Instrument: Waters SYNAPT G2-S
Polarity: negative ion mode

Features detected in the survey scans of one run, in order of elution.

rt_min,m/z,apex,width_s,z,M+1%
2.50,170.082,2.6e3,5,-,-
2.50,537.194,1.9e3,4,-,-
2.50,457.180,1.7e3,3,-,-
2.50,625.135,1.7e3,9,1,40
2.50,308.116,1.6e3,7,-,-
2.50,157.087,1.5e3,4,-,-
2.50,228.124,1.5e3,4,-,-
2.50,243.123,1.1e3,7,-,-
2.50,223.062,7.8e2,13,-,-
2.50,499.086,5.8e2,6,-,-
2.52,290.106,4.5e3,7,-,-
2.52,456.154,4.4e3,3,-,-
2.52,193.035,4.4e3,6,-,-
2.52,113.024,3.5e3,6,-,-
2.52,222.077,3.1e3,4,-,-
2.52,371.096,2.2e3,5,-,-
2.52,158.082,1.5e3,6,-,-
2.52,354.157,1.5e3,3,-,-
2.52,405.138,4.5e2,12,-,-
2.52,144.045,4.4e2,20,-,-
2.52,391.160,4.0e2,14,-,-
2.52,427.169,3.3e2,7,-,-
2.54,239.092,4.6e3,4,-,-
2.54,131.071,3.0e3,3,-,-
2.54,551.044,2.6e3,6,-,-
2.54,318.101,2.2e3,6,-,-
2.54,535.106,2.0e3,4,-,-
2.54,229.144,1.5e3,3,-,-
2.54,195.102,1.5e3,6,-,-
2.54,537.156,1.1e3,3,-,-
2.54,437.143,8.1e2,9,-,-
2.54,268.064,7.9e2,7,-,-
2.54,149.024,6.6e2,4,-,-
2.55,201.113,4.4e3,5,-,-
2.55,371.133,2.2e3,5,-,-
2.55,167.037,2.1e3,7,-,-
2.55,427.067,1.2e3,10,-,-
2.55,127.076,1.2e3,3,-,-
2.55,351.068,1.1e3,3,-,-
2.55,235.118,1.1e3,7,-,-
